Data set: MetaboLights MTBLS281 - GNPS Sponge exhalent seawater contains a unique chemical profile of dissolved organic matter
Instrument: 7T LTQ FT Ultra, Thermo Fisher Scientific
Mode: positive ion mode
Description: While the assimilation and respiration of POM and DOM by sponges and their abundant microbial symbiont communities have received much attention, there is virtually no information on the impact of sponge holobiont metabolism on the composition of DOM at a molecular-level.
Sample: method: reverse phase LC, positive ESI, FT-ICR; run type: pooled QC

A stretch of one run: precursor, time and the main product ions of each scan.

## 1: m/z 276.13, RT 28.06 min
(164.1240 9)  (176.1595 8)  (189.0630 7)  (190.1306 14)  (192.0467 7)  (202.1670 12)  (203.1812 9)  (204.1711 8)  (205.1613 7)  (206.0187 10)  (216.0798 26)  (217.0256 9)  (218.2244 14)  (229.0660 7)  (230.1207 27)  (231.0776 10)  (232.0451 27)  (233.1004 15)  (234.1786 20)  (240.1347 8)  (244.1304 9)  (245.2244 8)  (247.2285 7)  (248.1858 16)  (257.1547 17)  (258.0620 100)  (259.1169 15)  (260.9913 7)

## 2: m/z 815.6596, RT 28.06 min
(271.1594 7)  (347.0322 8)  (361.3230 8)  (412.2375 6)  (431.3008 11)  (439.0564 8)  (485.3301 8)  (489.2790 10)  (491.0853 7)  (503.3658 13)  (505.3536 12)  (509.1549 10)  (519.2612 7)  (559.2330 6)  (596.4668 7)  (607.7210 6)  (646.0999 10)  (663.1574 6)  (687.2951 16)  (695.5096 10)  (714.9967 7)  (725.6669 11)  (741.7238 10)  (757.4399 100)  (773.1230 23)  (775.4680 7)  (779.5585 9)  (797.3005 34)

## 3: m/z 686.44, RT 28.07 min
(333.1779 13)  (365.0595 15)  (381.2881 25)  (396.2107 15)  (419.3519 13)  (471.1968 22)  (489.2838 11)  (517.5114 12)  (527.1047 13)  (539.7443 13)  (559.1030 27)  (573.0364 12)  (582.8181 23)  (623.5051 19)  (626.4557 12)  (627.3191 24)  (630.3511 11)  (639.3496 16)  (640.1321 44)  (642.2998 53)  (644.4404 15)  (649.2958 11)  (649.9122 20)  (657.0806 14)  (659.2599 18)  (667.6138 29)  (668.3706 100)  (669.5348 20)

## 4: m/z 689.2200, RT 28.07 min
(341.1823 12)  (351.2158 11)  (365.2348 12)  (369.1060 24)  (373.0126 13)  (386.2327 13)  (422.2165 14)  (435.3358 15)  (455.0401 15)  (514.8616 15)  (515.4332 12)  (543.0250 17)  (547.5157 20)  (557.4144 11)  (561.0917 19)  (598.3123 23)  (601.3436 19)  (617.2737 14)  (625.3740 12)  (628.3417 13)  (631.3339 12)  (645.2427 48)  (653.3953 22)  (657.6172 14)  (669.9453 46)  (670.4506 40)  (671.2199 100)  (674.0175 18)

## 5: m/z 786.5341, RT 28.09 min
(267.0756 3)  (326.9993 3)  (425.4959 3)  (439.0604 4)  (441.3221 7)  (455.0775 3)  (457.0135 3)  (467.1606 2)  (489.4861 7)  (498.1237 4)  (507.2849 5)  (507.9488 2)  (560.3627 3)  (607.2808 11)  (607.8511 10)  (658.2816 2)  (663.1730 100)  (683.8985 5)  (684.4214 4)  (702.8063 3)  (726.2838 11)  (728.3643 2)  (742.0983 3)  (742.7842 2)  (743.6697 3)  (744.5425 7)  (768.2643 10)  (768.8760 5)

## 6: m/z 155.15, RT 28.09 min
(72.9225 100)  (95.9073 4)  (97.0972 2)  (97.8729 3)  (99.0978 2)  (112.0192 3)  (113.0320 7)  (113.8969 59)  (126.9393 5)  (136.9287 8)  (138.1357 5)

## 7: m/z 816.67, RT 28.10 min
(281.3411 13)  (289.3139 16)  (353.8988 19)  (368.1834 15)  (407.1469 19)  (417.0594 35)  (468.4062 19)  (474.0823 14)  (500.7469 16)  (568.1473 14)  (679.7612 15)  (681.0196 18)  (690.5907 16)  (706.3071 18)  (725.4760 25)  (726.5198 24)  (738.2455 17)  (758.3805 100)  (760.4852 21)  (772.1469 19)  (774.0944 45)  (775.6837 26)  (776.2240 42)  (788.5975 12)  (789.3264 16)  (796.6263 17)  (798.6016 81)  (800.6551 18)

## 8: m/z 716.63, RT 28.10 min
(316.2923 14)  (320.1659 9)  (364.0045 9)  (402.4029 9)  (471.1979 13)  (478.3080 10)  (492.5523 9)  (502.4786 9)  (510.1540 11)  (514.3140 10)  (529.4532 15)  (576.0565 11)  (587.1479 14)  (589.3448 12)  (598.9636 16)  (604.3912 9)  (642.2504 14)  (642.9190 14)  (652.8433 9)  (654.8171 14)  (656.5165 16)  (662.3890 14)  (670.1398 14)  (680.3136 8)  (681.6403 9)  (688.3649 16)  (698.2235 100)  (699.0693 56)

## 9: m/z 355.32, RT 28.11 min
(111.0597 1)  (129.0045 2)  (295.1948 8)  (296.2178 6)  (309.1569 1)  (310.2416 1)  (311.1698 2)  (312.2330 1)  (313.1719 100)  (314.1923 64)  (325.3201 1)  (327.2085 1)  (331.0791 27)  (332.0475 16)  (337.1181 6)  (338.2128 3)

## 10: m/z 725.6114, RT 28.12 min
(289.3387 6)  (321.1848 6)  (330.1956 6)  (335.3018 6)  (355.4071 6)  (413.7448 7)  (431.1518 100)  (445.2756 9)  (445.8101 6)  (448.2857 8)  (449.1493 10)  (452.0740 6)  (473.0667 14)  (473.9657 6)  (481.2951 5)  (549.5986 6)  (605.1244 6)  (631.7072 6)  (653.4658 6)  (666.3228 7)  (667.4731 12)  (679.4089 9)  (681.4495 18)  (683.4127 7)  (695.0447 9)  (706.7366 6)  (707.3306 31)  (708.2469 11)

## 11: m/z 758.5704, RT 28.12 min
(308.3641 16)  (340.1560 17)  (458.1095 15)  (492.3204 28)  (496.6695 23)  (503.4702 18)  (506.0924 26)  (520.4034 24)  (579.4159 17)  (588.2282 25)  (630.3336 19)  (657.4180 16)  (663.4685 26)  (679.2560 25)  (696.3978 23)  (699.1849 17)  (705.5311 26)  (712.2892 16)  (713.2566 15)  (714.1002 40)  (714.8218 23)  (718.8423 15)  (722.2125 17)  (731.2704 40)  (736.8182 18)  (739.7453 32)  (740.4408 100)  (758.5627 23)

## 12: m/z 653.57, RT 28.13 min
(201.0575 19)  (215.0134 32)  (229.1105 29)  (299.0190 14)  (319.2054 14)  (339.6562 14)  (355.1379 18)  (356.1131 18)  (374.4116 13)  (383.2362 85)  (384.3913 63)  (401.1194 23)  (422.1138 16)  (427.2656 15)  (492.2698 15)  (496.4967 18)  (538.2274 18)  (563.5330 14)  (566.1714 17)  (567.0339 13)  (583.1876 20)  (595.0571 18)  (597.4688 16)  (610.1021 31)  (618.3341 31)  (619.2230 33)  (636.2381 97)  (637.2520 100)

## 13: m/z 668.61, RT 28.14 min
(270.3323 31)  (333.1715 26)  (342.2496 30)  (403.2065 25)  (436.0844 28)  (443.2811 24)  (444.3157 26)  (456.3803 23)  (515.1831 36)  (518.3228 34)  (525.2234 23)  (541.2188 45)  (556.1248 39)  (565.0411 23)  (568.3122 40)  (580.6564 24)  (596.9255 47)  (606.2577 52)  (609.6360 23)  (611.4426 28)  (624.2098 60)  (625.4382 56)  (633.2642 41)  (636.3392 53)  (650.1938 100)  (650.9446 56)  (651.7658 54)  (658.9057 34)

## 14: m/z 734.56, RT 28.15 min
(338.3317 16)  (372.0145 9)  (388.3381 13)  (389.0945 9)  (397.0142 13)  (409.2077 9)  (437.3337 11)  (438.1706 12)  (457.2582 17)  (461.4144 12)  (478.3214 22)  (485.2670 9)  (522.3217 10)  (549.2983 17)  (560.3716 18)  (561.1385 10)  (577.5166 10)  (592.3782 11)  (622.3156 10)  (672.3758 30)  (675.2288 12)  (688.4478 13)  (690.1587 38)  (698.0255 12)  (706.6136 11)  (716.3245 100)  (716.9927 17)  (720.1510 10)

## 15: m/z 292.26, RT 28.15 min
(166.1239 7)  (178.0336 7)  (193.1811 3)  (204.0370 4)  (205.1774 6)  (206.1394 4)  (208.1761 6)  (218.0068 5)  (219.1937 100)  (220.0630 4)  (222.0288 4)  (230.0889 6)  (232.2346 8)  (233.1308 9)  (234.1310 8)  (246.1173 17)  (247.0980 7)  (248.1725 11)  (249.0102 10)  (250.1409 12)  (256.1345 5)  (260.1112 3)  (264.1931 16)  (265.2330 5)  (274.1741 72)  (275.1261 34)  (276.1911 3)  (277.1384 4)

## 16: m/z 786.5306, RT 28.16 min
(280.2016 11)  (303.0647 12)  (317.1341 13)  (385.2642 14)  (400.3412 11)  (412.1355 16)  (419.2375 23)  (423.2283 11)  (442.4796 11)  (446.0752 13)  (450.3373 17)  (467.4093 10)  (527.3785 10)  (548.7922 19)  (557.4465 12)  (641.0760 19)  (663.2943 30)  (664.3378 100)  (669.1396 11)  (687.3918 16)  (689.3285 15)  (729.4296 20)  (743.3718 23)  (751.6195 17)  (759.5645 21)  (768.5099 12)  (769.4684 52)  (770.6814 15)

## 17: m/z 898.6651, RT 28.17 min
(326.9092 32)  (364.1523 20)  (387.1356 51)  (455.4702 45)  (489.3169 37)  (490.9414 51)  (492.1299 23)  (513.5154 32)  (516.8909 26)  (517.4783 21)  (518.9177 27)  (545.3458 29)  (554.1925 52)  (575.4045 23)  (582.3088 24)  (599.2880 52)  (605.6134 25)  (606.5355 22)  (690.9713 28)  (766.1760 58)  (794.1517 53)  (810.1751 29)  (811.1691 36)  (826.5875 46)  (838.8900 23)  (862.3682 97)  (870.1854 58)  (879.9673 100)

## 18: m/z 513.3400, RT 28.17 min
(228.0088 7)  (273.2552 8)  (280.1320 8)  (342.3204 8)  (366.1956 9)  (400.2644 10)  (413.3386 10)  (426.5082 7)  (431.2606 11)  (441.2657 16)  (442.2496 7)  (443.3426 7)  (453.3649 13)  (454.3503 10)  (455.2416 17)  (467.2057 24)  (468.3027 7)  (469.3161 16)  (470.4011 25)  (471.2439 11)  (477.1818 7)  (483.3947 8)  (484.2882 8)  (485.2579 29)  (486.3123 8)  (495.1584 100)  (496.1880 39)  (497.1335 10)

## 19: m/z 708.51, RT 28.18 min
(272.0642 1)  (349.8808 2)  (383.1632 1)  (403.3443 1)  (429.3236 1)  (435.4166 1)  (441.4840 1)  (442.2261 1)  (488.4021 1)  (607.3137 11)  (619.2053 3)  (623.3915 1)  (632.7784 2)  (662.1456 1)  (663.3038 100)  (664.6802 3)  (665.2626 2)  (666.4149 1)  (681.3742 1)  (690.3743 12)  (691.1237 2)

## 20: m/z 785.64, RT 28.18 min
(261.1670 20)  (302.3251 18)  (367.3116 18)  (372.9658 16)  (431.0162 21)  (449.3464 14)  (461.2195 16)  (472.1190 19)  (480.9755 14)  (551.4691 14)  (576.7157 16)  (613.5054 13)  (615.4219 16)  (657.4192 32)  (658.2890 17)  (682.7983 100)  (683.3745 64)  (701.2502 21)  (717.9727 14)  (723.1092 26)  (726.4028 15)  (727.6579 52)  (737.3950 21)  (741.5132 14)  (742.4520 16)  (743.3444 94)  (749.3576 23)  (767.5315 57)

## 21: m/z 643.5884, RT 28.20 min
(277.0667 10)  (344.3007 7)  (350.2410 9)  (351.2472 13)  (395.9410 9)  (439.0004 13)  (441.0625 8)  (442.1549 11)  (447.0998 7)  (471.1316 8)  (487.8167 8)  (515.3726 11)  (542.3397 7)  (560.9931 7)  (563.8417 7)  (575.3878 24)  (584.6232 13)  (585.3281 10)  (586.5154 8)  (587.5859 8)  (597.0743 13)  (599.2020 15)  (606.9202 6)  (607.8955 6)  (615.0955 24)  (616.1640 6)  (625.2397 100)  (626.2266 50)

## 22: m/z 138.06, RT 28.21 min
(68.9489 7)  (81.9049 3)  (82.9568 2)  (83.9091 5)  (93.8599 2)  (95.0972 16)  (95.9573 35)  (96.9839 100)  (98.0070 2)  (99.0765 3)  (109.0817 10)  (109.9912 28)  (110.9081 27)  (119.9079 8)  (121.0240 21)  (123.0097 4)

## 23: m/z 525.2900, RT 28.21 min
(240.9028 8)  (265.2567 12)  (353.1533 8)  (357.2362 13)  (365.1962 12)  (396.3592 8)  (397.1795 8)  (399.2229 25)  (425.2828 8)  (463.2383 19)  (465.3435 19)  (465.9874 9)  (466.9842 15)  (469.4123 12)  (479.1077 21)  (480.2397 13)  (481.2268 71)  (482.0526 10)  (483.1282 14)  (484.0775 15)  (493.9267 8)  (497.0915 22)  (498.3467 12)  (506.4406 32)  (507.1945 100)  (508.2416 29)  (509.0876 9)  (515.8202 8)

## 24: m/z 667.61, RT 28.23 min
(356.9022 10)  (380.9474 17)  (387.2792 14)  (406.4624 15)  (410.1449 17)  (451.2849 11)  (475.1500 13)  (476.2592 22)  (477.0231 11)  (479.6913 22)  (485.0116 17)  (521.2614 18)  (537.3928 16)  (538.4415 26)  (548.3430 12)  (549.0710 20)  (592.4197 16)  (602.8427 33)  (605.6502 12)  (610.3514 13)  (621.6008 12)  (622.3864 26)  (623.4619 33)  (631.6057 24)  (639.4767 12)  (640.4362 12)  (649.2356 100)  (650.2740 65)

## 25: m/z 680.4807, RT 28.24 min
(322.2654 15)  (351.2466 15)  (355.4240 24)  (373.3494 30)  (377.0178 17)  (383.2716 18)  (387.0373 15)  (398.2750 22)  (462.4020 15)  (478.3529 17)  (505.2197 21)  (521.2003 29)  (537.3608 20)  (542.3824 18)  (553.5117 31)  (569.5939 17)  (579.1063 20)  (585.3226 15)  (607.1802 27)  (611.2216 31)  (627.6166 17)  (635.0825 41)  (637.1273 69)  (651.7857 25)  (663.0375 100)  (663.5901 60)  (664.1299 40)  (664.6866 18)

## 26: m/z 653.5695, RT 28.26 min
(201.0084 23)  (215.0951 28)  (242.8285 11)  (275.1778 16)  (298.9635 18)  (331.0882 13)  (333.2153 18)  (345.2066 11)  (348.1890 12)  (359.2562 30)  (383.2520 100)  (389.2560 51)  (401.1216 28)  (457.1177 15)  (507.2379 11)  (542.3717 18)  (573.6196 17)  (579.5674 59)  (590.2555 14)  (591.3815 12)  (596.5355 14)  (611.9776 15)  (623.1914 20)  (625.3624 21)  (626.2974 14)  (635.0338 39)  (635.5587 44)  (636.2492 34)

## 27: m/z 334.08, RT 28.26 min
(218.9944 6)  (232.1563 6)  (234.1431 8)  (261.2589 9)  (270.1937 6)  (271.1941 7)  (272.1248 11)  (273.1567 10)  (274.0264 12)  (275.0602 15)  (276.1952 7)  (287.1714 10)  (288.0843 18)  (289.1108 16)  (290.1281 24)  (298.1132 6)  (302.0131 7)  (305.1627 10)  (306.0976 19)  (315.1825 51)  (316.1203 100)  (317.1170 23)

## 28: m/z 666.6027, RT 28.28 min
(341.0998 8)  (375.2911 8)  (421.0691 10)  (479.2492 9)  (495.3665 8)  (506.3715 8)  (521.4099 7)  (537.1903 7)  (539.5583 7)  (552.9544 20)  (554.3910 14)  (602.3464 20)  (605.4297 8)  (606.4904 7)  (608.4855 7)  (609.2946 25)  (610.1220 85)  (620.5333 16)  (621.1697 13)  (622.3771 13)  (623.4027 13)  (630.4939 8)  (631.1075 7)  (635.3129 10)  (639.2194 7)  (647.4939 9)  (648.2810 100)  (649.2802 60)

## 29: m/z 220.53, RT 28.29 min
(134.0143 12)  (136.1079 7)  (148.0050 10)  (148.9404 9)  (149.9827 16)  (150.8669 8)  (159.9529 14)  (161.0033 16)  (162.0016 21)  (163.0395 21)  (164.0868 19)  (164.9587 11)  (174.0821 12)  (174.9485 16)  (176.0378 19)  (177.1442 33)  (178.0929 47)  (178.9598 19)  (187.9673 8)  (190.1055 8)  (191.0354 17)  (192.0368 42)  (193.0503 19)  (199.7683 7)  (202.1492 100)  (203.0760 97)  (204.1706 46)  (205.1293 18)

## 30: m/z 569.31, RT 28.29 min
(255.2931 10)  (328.0940 11)  (354.2915 13)  (359.1945 14)  (397.1463 11)  (419.1309 25)  (430.4964 9)  (431.1505 14)  (458.3994 15)  (494.8932 13)  (499.3565 13)  (507.0732 11)  (508.0378 33)  (509.3583 15)  (510.2852 12)  (511.3892 15)  (523.1197 34)  (525.2629 53)  (526.2371 27)  (528.0068 9)  (533.1345 28)  (539.2922 14)  (541.3012 11)  (542.3544 12)  (550.2307 40)  (551.1926 100)  (552.1936 26)  (560.7383 13)

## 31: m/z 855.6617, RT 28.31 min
(352.9057 24)  (373.1711 16)  (381.4197 19)  (382.0959 23)  (383.3297 21)  (457.4877 24)  (472.2855 18)  (505.1458 26)  (507.4085 22)  (519.3654 17)  (520.2291 24)  (523.2435 22)  (545.3452 79)  (573.3709 59)  (582.7278 19)  (583.4163 30)  (592.4833 15)  (613.4601 13)  (647.0817 18)  (657.4744 29)  (757.0001 15)  (808.8959 26)  (810.2153 19)  (818.9627 38)  (823.6671 16)  (828.6242 29)  (837.1758 100)  (837.9571 70)

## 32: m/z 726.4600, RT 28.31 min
(230.1349 3)  (293.3091 3)  (328.1762 4)  (331.0104 5)  (345.2049 4)  (365.1516 3)  (377.2433 3)  (424.0267 3)  (431.0558 100)  (432.1681 16)  (445.4282 3)  (449.1065 17)  (456.0072 6)  (472.1802 3)  (473.4002 4)  (498.1050 4)  (567.1197 4)  (570.3618 8)  (598.5843 5)  (645.2317 3)  (646.0930 5)  (650.4539 4)  (680.4200 5)  (682.3632 4)  (683.3588 9)  (684.3417 4)  (708.3946 11)  (714.4896 5)

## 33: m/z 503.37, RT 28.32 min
(193.0532 17)  (207.0598 14)  (329.0946 8)  (357.2442 10)  (361.2709 11)  (366.9875 8)  (373.2958 9)  (391.1783 7)  (393.1556 8)  (399.3037 8)  (428.9313 10)  (440.9570 9)  (443.1755 13)  (444.2397 8)  (445.0206 34)  (457.1759 10)  (459.2477 20)  (459.9557 14)  (461.2368 10)  (462.1249 14)  (465.4189 7)  (467.2829 25)  (468.0385 11)  (475.1901 14)  (476.2889 12)  (485.0733 70)  (486.4309 50)  (487.2078 100)

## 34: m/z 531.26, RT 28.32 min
(192.9949 4)  (195.0559 5)  (345.2754 5)  (385.0639 4)  (407.4180 4)  (411.3072 100)  (412.2591 22)  (415.2390 5)  (421.2995 4)  (428.1074 6)  (443.0170 6)  (446.2625 4)  (449.4002 3)  (451.2979 21)  (452.1277 5)  (463.0197 5)  (471.2464 6)  (485.1327 8)  (487.1190 15)  (488.2532 9)  (494.9525 3)  (499.0451 4)  (501.1891 8)  (502.1920 3)  (503.3167 9)  (512.2752 13)  (513.2299 37)  (514.1224 16)

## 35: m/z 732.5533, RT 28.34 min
(235.1767 17)  (297.1503 18)  (299.2007 32)  (372.0096 27)  (378.1075 37)  (381.0975 16)  (384.1548 26)  (386.0166 15)  (406.4124 38)  (442.1727 30)  (461.4726 22)  (476.3144 27)  (487.1662 29)  (511.2606 19)  (514.0131 28)  (518.1702 16)  (549.3279 61)  (551.6664 16)  (595.0598 49)  (596.3198 17)  (634.3331 29)  (650.0829 15)  (664.1726 28)  (687.1744 24)  (688.3373 49)  (713.7139 30)  (714.4685 100)  (715.2446 84)

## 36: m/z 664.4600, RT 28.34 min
(495.1150 4)  (496.2380 6)  (551.2424 26)  (552.1954 39)  (569.2130 1)  (606.4674 1)  (607.3053 61)  (608.2545 100)  (620.3171 2)  (637.3574 1)  (646.3248 5)  (647.3034 2)

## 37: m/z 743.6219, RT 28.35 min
(329.0443 12)  (367.0308 8)  (389.2273 15)  (393.0042 7)  (395.0390 13)  (409.1228 11)  (411.2346 9)  (421.0566 8)  (433.4153 7)  (450.0932 14)  (489.4577 8)  (498.4818 19)  (511.3096 12)  (556.6416 9)  (567.3151 15)  (613.5826 17)  (660.4024 13)  (663.5145 8)  (683.3279 31)  (685.5164 16)  (696.5231 18)  (699.4677 27)  (707.6762 11)  (713.5104 16)  (724.9728 31)  (725.4734 100)  (726.3139 49)  (727.8125 12)

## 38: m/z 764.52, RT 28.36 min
(319.0450 21)  (346.3533 20)  (418.8918 24)  (426.2781 19)  (444.3143 14)  (451.3411 15)  (467.0731 16)  (474.4053 18)  (546.0659 39)  (590.4327 14)  (603.5678 15)  (605.2200 18)  (654.4880 14)  (665.3583 17)  (674.0062 22)  (687.5415 16)  (690.3575 14)  (707.2107 18)  (718.3269 27)  (719.2655 25)  (720.2952 19)  (721.2469 34)  (728.6513 21)  (731.6890 16)  (734.3868 21)  (743.3935 35)  (746.2997 100)  (747.0723 29)

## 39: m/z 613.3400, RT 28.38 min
(263.9889 10)  (272.2576 13)  (331.1834 27)  (336.2067 12)  (355.3459 11)  (362.2243 11)  (386.6551 13)  (402.3892 10)  (424.2693 10)  (449.3366 16)  (458.3026 18)  (464.2808 36)  (469.2573 13)  (497.4976 14)  (499.1418 12)  (541.3743 13)  (551.8397 25)  (554.9669 15)  (567.1551 16)  (569.0809 47)  (570.1923 12)  (571.3099 23)  (580.4750 15)  (583.4261 11)  (586.4379 47)  (594.4376 25)  (595.2387 100)  (596.3133 17)

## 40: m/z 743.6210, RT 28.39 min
(329.2770 9)  (420.1178 7)  (439.0625 8)  (440.1064 20)  (441.2048 8)  (467.3930 12)  (469.3408 20)  (471.0553 9)  (474.0692 13)  (492.1473 8)  (519.5160 7)  (570.4080 11)  (571.4912 14)  (595.4583 9)  (599.5413 10)  (603.5319 13)  (617.3110 21)  (618.1827 11)  (629.9272 7)  (630.4842 8)  (657.4831 9)  (682.2647 18)  (699.5147 15)  (700.3844 8)  (701.2560 21)  (716.9108 7)  (726.3712 100)  (727.2430 24)

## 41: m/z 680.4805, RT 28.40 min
(358.1787 14)  (366.3889 18)  (367.2246 17)  (369.1064 16)  (417.3720 23)  (423.0844 21)  (504.1897 18)  (505.1268 19)  (506.2125 14)  (518.1626 18)  (521.2370 13)  (567.4847 23)  (619.1382 16)  (621.2983 13)  (622.1584 10)  (622.7637 10)  (633.5370 26)  (635.3538 54)  (636.1906 26)  (637.2969 19)  (643.7947 21)  (644.5003 21)  (645.5323 11)  (651.4263 12)  (652.5363 21)  (661.4178 26)  (662.1682 45)  (663.3589 100)

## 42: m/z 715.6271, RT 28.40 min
(292.2755 15)  (303.2494 16)  (357.1474 20)  (407.9139 16)  (455.2893 25)  (467.7161 19)  (476.4987 13)  (511.2870 16)  (529.3248 17)  (544.4075 14)  (565.3546 29)  (569.3128 22)  (587.6957 17)  (595.5430 33)  (613.4898 46)  (629.3604 15)  (643.5744 20)  (644.8080 19)  (656.0016 22)  (669.2640 22)  (671.4651 20)  (676.3282 16)  (679.2089 17)  (685.0469 17)  (687.8419 21)  (697.2855 100)  (698.0881 38)  (706.6848 17)

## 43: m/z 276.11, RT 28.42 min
(162.2023 7)  (174.9953 6)  (179.0264 7)  (188.1034 7)  (190.1006 15)  (192.1508 7)  (202.2418 15)  (205.1446 14)  (206.0433 8)  (216.1112 21)  (217.1359 22)  (218.2227 12)  (220.0075 12)  (229.1931 8)  (230.0691 39)  (231.1154 22)  (232.1123 22)  (233.0766 9)  (234.1598 20)  (244.2461 9)  (245.1371 6)  (246.1922 20)  (247.1578 13)  (248.1835 29)  (257.2357 26)  (258.0980 100)  (259.1756 23)  (260.9843 8)

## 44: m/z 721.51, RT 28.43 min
(243.7557 12)  (315.2949 19)  (333.1471 16)  (342.6720 17)  (359.3358 12)  (411.1931 25)  (412.1852 19)  (427.1561 16)  (431.0667 18)  (443.8036 18)  (460.3633 15)  (461.1087 15)  (480.8167 21)  (516.2833 18)  (560.2716 12)  (562.2898 21)  (605.4337 22)  (645.5944 12)  (649.3201 25)  (661.3083 13)  (662.3613 13)  (674.8652 20)  (675.5427 23)  (677.3845 29)  (678.6603 17)  (683.1105 17)  (703.1569 100)  (704.0620 49)

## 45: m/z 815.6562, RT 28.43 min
(363.3586 14)  (410.2999 9)  (427.2103 9)  (453.2774 18)  (457.4359 14)  (472.3302 9)  (475.0929 26)  (494.2188 18)  (495.9590 11)  (522.8949 10)  (541.1452 23)  (551.2551 18)  (561.5667 9)  (623.0511 9)  (638.5887 10)  (639.1136 12)  (655.0773 8)  (655.7578 12)  (664.0870 11)  (683.3051 23)  (731.1340 10)  (757.4080 100)  (773.4326 40)  (774.1578 18)  (774.8667 48)  (786.6414 24)  (796.8566 24)  (797.5972 60)

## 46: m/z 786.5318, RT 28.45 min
(324.2101 6)  (336.2078 3)  (392.2888 4)  (396.9828 4)  (411.3577 4)  (493.0967 3)  (505.0924 2)  (561.8332 3)  (603.2025 3)  (607.2450 25)  (612.6049 3)  (632.1658 2)  (636.0592 3)  (639.1869 3)  (657.9783 3)  (662.8977 26)  (663.4147 100)  (669.2997 3)  (683.4757 2)  (684.0546 9)  (698.4451 3)  (710.5203 3)  (724.2883 4)  (728.9922 3)  (743.4547 3)  (744.3344 11)  (768.4120 9)  (768.9919 3)

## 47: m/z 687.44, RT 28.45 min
(313.3056 8)  (333.1381 9)  (346.1979 8)  (353.2637 11)  (382.1360 8)  (383.1514 8)  (397.4402 9)  (409.4609 12)  (415.2168 10)  (438.8859 12)  (454.3235 9)  (464.9975 11)  (559.1614 20)  (570.3264 8)  (578.8076 8)  (596.9845 7)  (606.6540 7)  (615.3966 7)  (627.0992 25)  (629.4487 10)  (641.4708 7)  (643.4384 50)  (644.3752 9)  (651.3928 8)  (659.3755 9)  (668.7305 17)  (669.3627 100)  (671.4286 16)

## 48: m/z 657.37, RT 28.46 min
(239.1541 8)  (342.9218 10)  (367.2751 8)  (374.4352 9)  (376.3011 10)  (412.7302 7)  (414.3370 10)  (455.1599 13)  (502.3361 9)  (513.6221 10)  (529.4452 10)  (538.3448 10)  (541.0967 10)  (545.0600 8)  (553.3088 8)  (561.0534 10)  (583.4219 11)  (586.6082 9)  (595.4625 8)  (611.3730 15)  (613.4724 17)  (614.0839 7)  (615.4993 14)  (621.3529 9)  (622.0704 11)  (625.3169 7)  (639.2081 100)  (640.1764 27)

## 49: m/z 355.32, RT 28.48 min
(110.9778 2)  (129.0408 2)  (295.1929 9)  (296.1901 5)  (311.1993 1)  (313.2325 100)  (314.1939 57)  (327.2136 1)  (331.0620 24)  (332.0821 16)  (337.1152 3)  (338.0924 2)

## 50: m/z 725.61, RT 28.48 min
(411.0518 6)  (413.3227 10)  (431.0807 100)  (436.0313 7)  (445.4290 14)  (448.4304 7)  (449.1913 18)  (450.4809 6)  (464.2578 5)  (472.3248 7)  (473.3870 9)  (489.1861 6)  (513.5007 5)  (519.0567 9)  (521.4736 9)  (543.3152 7)  (579.1129 6)  (662.8212 6)  (678.8222 8)  (679.4650 9)  (681.5053 12)  (682.3301 11)  (682.8503 19)  (693.1990 6)  (697.4083 7)  (706.9866 9)  (707.5573 31)  (708.3198 10)

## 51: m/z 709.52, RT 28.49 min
(297.1595 2)  (304.2214 1)  (349.3840 2)  (360.1683 3)  (381.1618 2)  (412.0919 1)  (445.1575 1)  (456.1436 2)  (501.8394 1)  (519.3781 1)  (519.9692 1)  (524.2913 3)  (581.5527 1)  (607.0818 1)  (608.2054 9)  (619.4049 2)  (629.0130 1)  (635.4217 5)  (637.6348 1)  (647.2506 2)  (651.3009 2)  (663.2835 9)  (664.3204 100)  (666.8069 3)  (673.4545 2)  (691.2296 13)  (692.1857 2)  (709.5233 4)
